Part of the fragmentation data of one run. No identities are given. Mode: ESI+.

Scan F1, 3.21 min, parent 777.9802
ABUNDANT: 89.059, 133.085, 177.111 | LESS ABUNDANT: 87.044, 144.076, 175.091, 188.103, 210.115, 221.078, 221.140, 232.128, 283.174 | LOW ABUNDANCE: 134.084, 166.084, 199.122, 239.150, 309.192, 437.238

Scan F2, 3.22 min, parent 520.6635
ABUNDANT: 89.058, 133.085, 177.111 | LESS ABUNDANT: 87.043, 102.066 | LOW ABUNDANCE: 80.054, 90.062, 111.072, 113.057, 115.073, 117.089, 124.080, 131.068, 134.088, 146.093, 159.101, 221.137, 239.148

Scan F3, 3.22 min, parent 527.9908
ABUNDANT: 89.058, 133.085, 177.112 | LESS ABUNDANT: 102.066, 124.079, 144.076, 146.092, 221.136, 283.174, 349.182, 393.208, 437.236, 481.259, 525.287 | LOW ABUNDANCE: 131.069, 178.116, 305.156, 435.218

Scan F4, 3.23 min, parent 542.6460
ABUNDANT: 133.084, 540.624, 540.959 | LESS ABUNDANT: 89.057, 144.076, 166.088, 177.111, 188.102, 221.137, 251.078, 277.095 | LOW ABUNDANCE: 210.115, 218.098

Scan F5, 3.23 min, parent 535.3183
ABUNDANT: 133.085, 177.111 | LESS ABUNDANT: 89.059, 144.076, 152.058, 166.089, 174.072, 175.096, 188.102, 196.085, 221.138, 277.097, 283.175, 375.196, 419.223, 437.232, 525.284 | LOW ABUNDANCE: 463.252

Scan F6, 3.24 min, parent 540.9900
ABUNDANT: 133.085, 144.077, 177.112 | LESS ABUNDANT: 89.058, 166.090, 174.073, 188.102, 196.086, 207.052, 210.115, 218.098, 221.139, 240.113, 251.077, 277.095, 393.203, 437.228, 525.287

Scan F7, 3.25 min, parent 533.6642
ABUNDANT: 133.084, 177.111 | LESS ABUNDANT: 89.059, 102.067, 144.076, 146.092, 166.091, 221.138, 239.149, 283.174, 525.276 | LOW ABUNDANCE: 134.088, 174.072, 175.094, 188.103, 196.084, 349.182, 437.241

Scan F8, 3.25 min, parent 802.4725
ABUNDANT: 133.084, 177.112 | LESS ABUNDANT: 89.057, 124.079, 144.075, 146.094, 166.087, 178.116, 188.104, 195.128, 221.138, 232.128, 265.162, 283.172, 799.938 | LOW ABUNDANCE: 175.090, 199.124, 243.148

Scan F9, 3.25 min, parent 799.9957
ABUNDANT: 133.085, 177.111 | LESS ABUNDANT: 89.059, 102.065, 221.134, 283.178 | LOW ABUNDANCE: 116.070, 117.090, 131.067, 144.075, 146.097, 157.084, 175.092, 178.115, 199.129, 219.123, 265.159, 327.204

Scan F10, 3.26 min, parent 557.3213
ABUNDANT: 133.085, 177.111, 555.302, 555.635 | LESS ABUNDANT: 89.058, 144.076, 166.090, 188.102, 221.137, 251.078, 277.095 | LOW ABUNDANCE: 147.038, 207.053, 210.115

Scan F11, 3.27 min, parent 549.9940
ABUNDANT: 133.085, 144.076, 177.112 | LESS ABUNDANT: 89.059, 102.067, 152.058, 166.088, 174.072, 175.095, 188.102, 196.085, 210.114, 221.137, 283.173, 331.173, 419.223, 437.236, 525.283

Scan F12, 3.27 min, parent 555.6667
ABUNDANT: 133.085, 144.077, 166.090, 177.112 | LESS ABUNDANT: 89.059, 174.072, 182.058, 188.103, 196.086, 210.115, 218.100, 221.139, 232.130, 251.079, 277.094

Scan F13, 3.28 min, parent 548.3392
ABUNDANT: 133.084, 177.110 | LESS ABUNDANT: 89.058, 144.076, 166.089, 174.071, 178.114, 188.101, 196.083, 221.138, 283.173, 331.170, 375.196, 393.206, 435.216, 481.260, 525.288 | LOW ABUNDANCE: 287.142

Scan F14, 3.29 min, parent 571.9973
ABUNDANT: 133.084, 177.111, 569.976, 570.309 | LESS ABUNDANT: 89.059, 144.077, 166.089, 188.101, 210.116, 221.139, 232.128, 251.079, 277.097

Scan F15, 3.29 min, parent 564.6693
ABUNDANT: 133.084, 144.075, 166.089, 177.111 | LESS ABUNDANT: 89.058, 102.067, 134.090, 174.072, 175.096, 178.116, 188.103, 196.085, 199.094, 210.115, 221.138, 283.174, 435.215, 525.289

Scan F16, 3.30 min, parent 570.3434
ABUNDANT: 133.084, 144.075, 166.090, 177.112, 188.102 | LESS ABUNDANT: 89.059, 138.031, 210.117, 221.138, 232.127, 251.080, 277.095

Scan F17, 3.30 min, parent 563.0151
ABUNDANT: 133.084, 144.076, 177.111 | LESS ABUNDANT: 89.059, 166.090, 174.072, 188.103, 210.115, 221.138, 283.171, 287.143, 419.226, 463.252, 481.261 | LOW ABUNDANCE: 196.085, 331.173, 393.205, 525.285

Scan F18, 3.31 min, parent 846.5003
ABUNDANT: 133.085, 144.078, 177.111, 843.468 | LESS ABUNDANT: 89.058, 134.092, 166.091, 178.115, 188.103, 210.116, 221.138, 283.174, 523.267, 525.284, 613.335, 843.975, 844.478, 844.977

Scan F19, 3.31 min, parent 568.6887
ABUNDANT: 133.085, 144.075, 166.089, 177.112 | LESS ABUNDANT: 89.059, 102.065, 146.093, 182.059, 188.103, 199.093, 221.138, 251.079, 277.095, 283.174, 287.146, 375.199, 479.244

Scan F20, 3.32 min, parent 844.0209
ABUNDANT: 89.057, 133.085, 177.111, 841.447 | LESS ABUNDANT: 134.090, 144.080, 166.090, 177.055, 188.102, 210.116, 221.135, 223.085, 239.151, 265.160, 283.172, 622.016, 840.449, 842.436

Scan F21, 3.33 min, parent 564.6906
ABUNDANT: 89.058, 133.085, 177.111 | LESS ABUNDANT: 87.042, 102.067, 124.081, 221.138 | LOW ABUNDANCE: 80.055, 111.073, 115.074, 117.090, 131.068, 134.089, 146.092, 159.100, 175.097, 239.149, 283.178

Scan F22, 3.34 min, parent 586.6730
ABUNDANT: 133.085, 177.111, 584.654, 584.987 | LESS ABUNDANT: 89.058, 144.077, 166.090, 188.103, 210.115, 221.137, 232.128 | LOW ABUNDANCE: 251.079, 277.095

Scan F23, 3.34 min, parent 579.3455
ABUNDANT: 133.085, 177.111, 188.103 | LESS ABUNDANT: 89.058, 124.080, 131.066, 144.077, 166.090, 174.073, 178.114, 210.116, 221.138, 283.174, 287.147, 331.173, 375.196, 481.266, 569.311

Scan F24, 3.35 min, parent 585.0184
ABUNDANT: 133.085, 144.077, 166.090, 177.112 | LESS ABUNDANT: 89.059, 147.038, 188.103, 199.094, 210.115, 221.136, 251.081, 277.096, 283.175, 331.173, 569.315

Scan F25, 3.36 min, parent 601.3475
ABUNDANT: 133.085, 144.077, 177.112, 599.330, 599.662 | LESS ABUNDANT: 166.090, 188.102, 210.117, 221.138, 232.129, 419.229 | LOW ABUNDANCE: 89.058, 283.177, 569.313

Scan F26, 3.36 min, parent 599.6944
ABUNDANT: 133.084, 144.076, 166.089, 177.111, 188.101, 210.116, 221.137 | LESS ABUNDANT: 89.059, 232.128, 254.141, 283.172

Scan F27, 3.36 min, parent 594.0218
ABUNDANT: 133.084, 144.076, 177.111, 188.103 | LESS ABUNDANT: 89.059, 134.089, 166.089, 178.116, 210.115, 221.137, 232.129, 243.120, 283.176, 435.215, 481.259, 569.312 | LOW ABUNDANCE: 199.096, 375.195

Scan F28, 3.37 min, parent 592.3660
ABUNDANT: 133.085, 177.111 | LESS ABUNDANT: 89.058, 144.076, 166.089, 174.072, 188.103, 196.086, 210.116, 221.138, 283.174, 375.198 | LOW ABUNDANCE: 178.115, 199.094, 331.174, 435.219, 481.266, 525.283

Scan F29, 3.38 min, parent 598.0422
ABUNDANT: 133.084, 177.110, 188.103 | LESS ABUNDANT: 89.060, 144.077, 166.090, 175.093, 178.114, 182.059, 199.095, 210.115, 221.137, 251.082, 262.125, 283.174, 331.173, 569.319

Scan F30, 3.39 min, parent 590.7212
ABUNDANT: 133.085, 177.112 | LESS ABUNDANT: 89.057, 102.064, 175.094, 221.139, 283.178, 349.182 | LOW ABUNDANCE: 117.091, 131.069, 144.077, 159.102, 178.114, 239.150, 393.204, 437.225, 479.247, 569.316

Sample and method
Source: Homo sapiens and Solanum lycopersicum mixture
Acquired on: maXis
This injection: extract: 70/30 methanol/water, SPE Oasis HLB; serum percent: 0; material: mixture of human serum (NIST SRM 1950), human fecal extracts and tomato seedling extract
Title: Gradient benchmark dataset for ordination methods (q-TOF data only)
